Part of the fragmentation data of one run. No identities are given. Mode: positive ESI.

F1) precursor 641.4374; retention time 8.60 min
tall: [641.438]
short: [505.335; 447.294; 389.253; 117.096; 621.417; 175.137; 563.379; 331.212; 313.201]

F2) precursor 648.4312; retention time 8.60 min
tall: [648.427]
medium: [612.418; 612.921; 117.096; 590.732; 613.418]
short: [645.412; 447.293; 645.083; 175.136]

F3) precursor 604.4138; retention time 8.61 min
tall: [117.096; 447.292; 505.337; 175.137; 389.254; 601.383; 331.210; 563.381]
medium: [553.314; 133.092]

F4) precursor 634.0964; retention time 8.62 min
tall: [447.294; 389.254; 117.095; 505.334; 175.138; 233.177; 621.421; 313.201; 563.379; 331.209]

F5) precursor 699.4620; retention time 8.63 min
tall: [699.461]
short: [117.095; 175.137; 389.253; 447.301; 563.343; 117.057; 447.261; 505.302; 233.178]

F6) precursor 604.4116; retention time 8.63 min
tall: [447.296; 117.095; 389.254; 505.335; 175.138; 437.236; 553.324; 313.201; 563.374; 133.088]

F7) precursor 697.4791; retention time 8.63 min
tall: [117.096; 175.137; 505.300; 233.177; 447.292; 389.252; 157.125; 563.345; 621.380; 115.081]

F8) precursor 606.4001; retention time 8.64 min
tall: [606.397]
medium: [117.095; 447.296; 389.255; 505.336]
short: [175.137; 563.377; 404.241; 437.241; 433.265]

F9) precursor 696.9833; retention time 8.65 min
tall: [117.095; 175.136; 389.254; 389.217; 233.178; 117.059; 505.300; 621.389; 563.339; 447.259]

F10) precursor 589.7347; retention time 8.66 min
tall: [447.293; 389.253; 117.096; 393.208; 175.138; 505.333; 567.333; 313.203; 563.375; 331.210]

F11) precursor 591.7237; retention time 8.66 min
tall: [591.721]
medium: [389.252; 447.293; 117.096; 505.336; 393.211]
short: [331.210; 567.337; 371.241; 451.251]

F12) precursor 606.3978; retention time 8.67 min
tall: [606.396]
medium: [447.293; 117.095; 389.255; 505.333; 331.214]
short: [175.136; 313.203; 371.243; 437.235]

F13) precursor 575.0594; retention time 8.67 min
tall: [447.293; 389.249; 505.334; 175.136; 313.202; 349.187; 133.091; 117.095; 89.065; 99.085]

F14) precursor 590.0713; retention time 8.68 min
tall: [447.298; 389.253; 175.137; 313.202; 567.337; 505.337; 117.097; 393.210; 563.374; 133.089]

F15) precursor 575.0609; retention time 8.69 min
tall: [447.294; 389.254; 563.378; 313.201; 505.334; 523.311; 175.137; 331.214; 117.094; 349.184]

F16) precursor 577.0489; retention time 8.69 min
tall: [577.047]
medium: [447.295; 117.095; 389.252; 505.332; 313.202]
short: [331.215; 175.137; 563.369; 371.246]

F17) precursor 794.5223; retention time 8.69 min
tall: [794.522]
short: [117.096; 175.137; 157.108; 186.127; 695.421; 753.457; 389.255; 157.126; 579.340]

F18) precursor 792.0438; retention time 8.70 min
tall: [117.096; 788.532; 175.137; 233.178; 186.128; 447.295; 695.421; 753.468; 789.029; 157.127]

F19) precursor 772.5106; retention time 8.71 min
tall: [772.508]
short: [117.095; 175.136; 389.253; 447.294; 186.128; 505.337; 651.396; 103.044; 157.109]

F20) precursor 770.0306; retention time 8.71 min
tall: [117.095; 175.137; 389.251; 157.125; 233.178; 99.085; 447.294; 186.128; 103.044; 651.389]

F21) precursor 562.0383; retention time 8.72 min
tall: [562.034]
medium: [389.253; 447.296; 559.382; 117.096]
short: [537.324; 175.136; 505.346; 313.199; 331.211]

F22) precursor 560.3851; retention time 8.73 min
tall: [447.295; 389.253; 331.214; 505.341; 537.323; 117.097; 313.199; 363.205]
medium: [175.135; 133.089]

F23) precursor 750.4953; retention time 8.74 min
tall: [750.495]
medium: [747.821]
short: [747.485; 117.096; 748.156; 175.137; 748.489; 447.294; 103.044; 433.242]

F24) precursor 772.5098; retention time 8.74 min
tall: [772.507]
short: [117.096; 175.137; 389.255; 233.178; 447.297; 186.128; 709.433; 593.356; 419.229]

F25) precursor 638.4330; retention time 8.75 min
tall: [117.096; 175.135; 389.254; 505.335; 133.091; 447.295; 157.125; 233.177; 99.085; 635.403]

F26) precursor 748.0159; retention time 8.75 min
tall: [117.096; 745.183; 745.518; 175.137; 744.848; 233.178; 389.255; 447.295; 433.245; 505.340]

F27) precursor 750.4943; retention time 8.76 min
tall: [750.495]
medium: [747.485; 747.825]
short: [117.096; 748.154; 447.293; 748.490; 175.137; 389.251; 375.201]

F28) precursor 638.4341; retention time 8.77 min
tall: [117.096; 447.294; 133.091; 505.337; 175.136; 389.254; 635.413; 563.378; 233.179; 621.422]

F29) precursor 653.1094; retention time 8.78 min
tall: [117.096; 447.295; 175.138; 505.335; 389.254; 641.365; 649.746; 133.090; 233.179; 650.425]

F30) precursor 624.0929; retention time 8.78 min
tall: [117.096; 505.336; 447.292; 622.029; 175.137; 133.092; 389.251; 621.413; 621.079; 87.049]

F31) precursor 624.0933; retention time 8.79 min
tall: [447.296; 389.248; 117.095; 505.335; 621.412; 175.137; 437.240; 622.028; 133.090; 331.211]

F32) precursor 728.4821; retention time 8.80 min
tall: [728.482]
short: [117.095; 175.137; 447.290; 233.178; 389.250; 563.347; 157.128; 117.058; 505.309]

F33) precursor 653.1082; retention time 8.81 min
tall: [649.753; 650.085; 117.094; 175.136; 650.421]
medium: [389.257; 447.293; 87.048; 99.083; 505.334]

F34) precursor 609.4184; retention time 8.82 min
tall: [447.293; 117.096; 389.254; 175.137; 505.334; 563.372; 393.213; 89.066; 313.202; 133.089]

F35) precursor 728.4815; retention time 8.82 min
tall: [728.482]
short: [117.095; 175.136; 447.292; 563.340; 389.251; 389.217; 447.260; 233.178; 679.427]

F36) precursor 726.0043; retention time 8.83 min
tall: [117.096; 175.137; 447.258; 447.292; 389.252; 389.217; 233.178; 505.333; 157.108; 563.343]

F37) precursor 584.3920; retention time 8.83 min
tall: [581.384; 581.718; 582.374; 582.055; 117.095]
medium: [389.251; 582.871; 447.295; 175.140; 505.335]

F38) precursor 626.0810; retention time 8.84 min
tall: [626.077]
medium: [117.096; 505.339; 447.293; 389.254; 611.363; 621.419; 175.138; 563.378; 437.238]

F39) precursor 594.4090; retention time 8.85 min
tall: [389.250; 117.095; 447.294; 505.339; 175.136; 563.377; 591.382; 313.202; 523.312; 349.185]

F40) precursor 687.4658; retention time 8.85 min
tall: [133.090; 117.096; 175.137; 629.759; 115.081; 177.116; 157.127; 684.446; 87.049; 684.113]

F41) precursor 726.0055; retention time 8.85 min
tall: [722.493; 117.095; 175.137; 447.294; 389.254; 233.177]
medium: [157.127; 722.991; 563.341; 447.256]

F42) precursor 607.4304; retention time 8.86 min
tall: [389.255; 505.334; 605.390; 175.137; 447.294; 117.095; 605.724; 393.213; 563.384; 567.337]

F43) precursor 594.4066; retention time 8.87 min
tall: [447.290; 389.254; 117.096; 505.332; 563.376; 581.352; 133.092; 313.200; 331.209; 349.184]

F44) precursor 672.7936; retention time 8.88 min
tall: [670.457; 670.959]
medium: [669.445; 669.952]
short: [117.096; 133.090; 175.137; 669.766; 99.085; 177.117]

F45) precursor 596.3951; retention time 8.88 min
tall: [596.393]
medium: [447.290; 117.096; 389.249; 505.334]
short: [581.353; 563.374; 175.139; 313.202; 331.210]

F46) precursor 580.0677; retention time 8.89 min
tall: [447.294; 117.095; 389.253; 175.137; 505.338; 313.200; 87.050; 233.176; 563.385; 371.241]

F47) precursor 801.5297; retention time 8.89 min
tall: [801.529]
short: [175.136; 117.095; 709.437; 447.296; 186.127; 505.335; 389.253; 767.480; 157.108]

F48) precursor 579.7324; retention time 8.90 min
tall: [447.293; 389.257; 117.096; 505.337; 331.213; 175.134; 371.244; 563.375; 454.286]
medium: [537.323]

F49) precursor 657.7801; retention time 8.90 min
tall: [117.096; 133.091; 175.137; 654.759; 655.092; 99.086; 447.293; 157.127; 177.115; 389.250]

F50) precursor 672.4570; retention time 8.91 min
tall: [670.457]
medium: [669.442; 669.948; 117.095; 669.099]
short: [175.137; 447.293; 133.091; 389.249; 669.768]

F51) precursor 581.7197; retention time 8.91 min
tall: [581.718]
medium: [389.254; 447.294; 505.336; 117.095]
short: [175.138; 563.376; 363.199; 233.179; 313.203]

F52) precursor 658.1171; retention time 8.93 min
tall: [117.096; 447.295; 505.333; 175.136; 177.116; 563.375; 157.127; 115.081; 133.091; 389.250]

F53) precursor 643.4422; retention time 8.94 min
tall: [117.097; 640.419; 175.138; 133.091; 447.290; 233.178; 389.251; 641.434; 640.089; 157.126]

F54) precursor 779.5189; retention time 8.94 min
tall: [779.518]
short: [117.095; 175.137; 389.254; 447.294; 233.178; 186.128; 723.451; 505.336; 157.107]

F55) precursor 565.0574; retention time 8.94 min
tall: [389.253; 313.204; 447.293; 563.380; 505.339; 117.095; 319.175; 562.365; 133.090; 435.260]

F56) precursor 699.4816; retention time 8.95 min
tall: [699.480]
medium: [447.296]
short: [389.255; 117.096; 505.337; 563.379; 175.137; 621.419; 679.462; 186.129]

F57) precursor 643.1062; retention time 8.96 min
tall: [117.096; 175.138; 447.294; 133.090; 505.335; 640.088; 389.251; 233.178; 157.127; 177.116]

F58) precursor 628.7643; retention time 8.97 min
tall: [117.096; 133.090; 625.404; 175.137; 505.337; 447.296; 626.417; 625.749; 177.117; 626.080]

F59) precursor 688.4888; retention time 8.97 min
tall: [117.096; 175.137; 447.297; 505.338; 389.254; 233.179; 563.378; 621.420]
medium: [157.127; 679.467]

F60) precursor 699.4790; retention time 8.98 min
tall: [699.479]
short: [447.294; 389.253; 117.096; 505.337; 563.377; 175.137; 621.418; 679.458; 313.202]

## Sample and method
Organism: Mus musculus
MS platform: impact
Treatment: uninfected control
Material: feces
Time: day 24 post-infection
Latitude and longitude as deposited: 32.84 N, 117.26 W
Infection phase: post
Extract: 50% methanol
Health: healthy
Method: LC-MS C18 positive ESI, maXis Impact
